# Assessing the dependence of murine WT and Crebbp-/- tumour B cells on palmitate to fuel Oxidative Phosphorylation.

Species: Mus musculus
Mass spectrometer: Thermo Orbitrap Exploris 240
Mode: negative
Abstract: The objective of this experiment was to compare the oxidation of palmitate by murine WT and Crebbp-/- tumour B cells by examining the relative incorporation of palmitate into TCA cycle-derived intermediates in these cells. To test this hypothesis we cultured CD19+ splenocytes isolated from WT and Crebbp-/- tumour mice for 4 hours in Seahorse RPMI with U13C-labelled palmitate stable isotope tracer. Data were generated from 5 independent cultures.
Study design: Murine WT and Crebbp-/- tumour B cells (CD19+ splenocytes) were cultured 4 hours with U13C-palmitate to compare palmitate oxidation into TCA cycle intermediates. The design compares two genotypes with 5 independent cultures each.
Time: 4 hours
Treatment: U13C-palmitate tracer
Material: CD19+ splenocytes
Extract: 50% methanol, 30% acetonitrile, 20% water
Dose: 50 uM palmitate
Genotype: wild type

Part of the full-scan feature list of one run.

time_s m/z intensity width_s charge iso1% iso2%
424 173.958 1.3e5 30 - - -
424 290.029 1.1e5 29 - - -
424 392.032 5.4e4 26 - - -
425 632.256 1.9e5 30 - - -
425 164.035 5.3e4 102 - - -
425 95.976 3.7e4 7 - - -
426 106.041 2.4e5 4 - - -
426 308.057 1.0e5 40 - - -
426 182.075 4.7e4 5 - - -
426 461.062 3.5e4 27 - - -
427 236.005 4.7e4 32 - - -
427 328.925 4.0e4 38 - - -
428 118.051 5.4e5 5 - - -
428 166.059 6.3e4 30 - - -
428 169.051 4.7e4 99 - - -
429 116.929 2.5e5 26 - - -
429 135.971 1.2e5 158 - - -
429 366.035 5.8e4 31 - - -
429 300.130 5.8e4 8 - - -
429 130.023 5.1e4 99 - - -
429 194.940 4.2e4 31 - - -
429 80.917 3.4e4 45 - - -
430 196.098 3.3e4 20 - - -
431 211.001 5.1e4 9 - - -
431 253.086 3.2e4 32 - - -
432 165.019 5.4e5 29 1 10 -
432 292.016 2.5e5 9 - - -
432 74.025 2.1e5 8 - - -
432 310.078 1.3e5 8 - - -
432 329.139 9.0e4 9 - - -
432 239.115 8.5e4 7 - - -
432 307.095 6.4e4 8 - - -
432 260.057 5.0e4 15 - - -
432 369.121 3.8e4 16 - - -
432 348.087 3.5e4 6 - - -
432 349.162 3.6e5 14 1 16 -
432 601.232 1.3e5 12 - - -
432 308.099 6.0e4 11 - - -
432 292.067 5.9e4 9 - - -
432 270.102 4.2e4 30 - - -
432 95.014 3.3e4 15 - - -
432 162.049 3.3e4 58 - - -
433 248.057 1.3e5 12 - - -
433 330.123 4.3e4 11 - - -
433 112.988 3.6e4 39 - - -
433 213.113 3.4e4 116 - - -
433 102.028 3.3e4 24 - - -
434 71.014 3.7e5 47 - - -
434 283.030 1.3e5 16 - - -
434 83.014 8.7e4 165 - - -
434 623.214 8.7e4 13 - - -
434 76.988 5.3e4 11 - - -
434 360.011 4.4e4 13 - - -
435 113.024 2.7e5 35 - - -
435 390.144 2.6e5 14 1 18 -
435 417.188 6.8e4 14 - - -
435 418.172 4.0e4 15 - - -
435 602.235 4.0e4 8 - - -
435 353.072 3.5e4 12 - - -
436 179.056 4.3e5 13 1 7 -
436 274.177 5.5e4 7 - - -
436 141.017 4.2e4 15 - - -
436 298.990 4.0e4 8 - - -
436 282.033 3.2e4 11 - - -
437 209.030 1.9e5 27 - - -
437 359.119 1.6e5 11 - - -
437 242.052 1.6e5 19 - - -
437 166.059 4.8e4 12 - - -
438 147.030 4.8e5 36 1 8 -
438 361.007 1.5e5 18 1 18 -
438 149.046 1.1e5 95 - - -
438 537.140 5.4e4 6 - - -
438 757.271 5.3e4 4 - - -
438 189.077 5.2e4 49 - - -
438 353.043 5.1e4 5 - - -
438 463.093 3.3e4 9 - - -
439 313.051 4.3e5 6 - - -
439 546.183 2.0e5 6 - - -
439 375.950 1.8e5 6 1 18 -
439 206.010 1.0e5 6 - - -
439 693.180 9.8e4 4 - - -
439 524.139 5.2e4 4 - - -
439 568.165 5.0e4 4 - - -
439 287.008 3.6e4 126 - - -
440 482.092 3.6e5 5 1 9 -
440 671.198 1.5e5 5 1 19 -
440 310.997 8.1e4 5 - - -
440 382.048 5.6e4 6 - - -
440 218.010 5.1e4 4 - - -
440 229.972 3.2e4 5 - - -
441 572.080 3.0e5 8 1 21 -
441 460.110 2.2e5 18 - - -
441 607.107 2.1e5 6 1 22 20
441 418.000 1.3e5 6 - - -
441 629.089 8.6e4 4 - - -
441 506.218 8.3e4 25 - - -
441 298.972 7.8e4 7 - - -
441 299.969 7.7e4 7 - - -
441 754.104 4.7e4 4 - - -
441 364.092 4.7e4 23 - - -
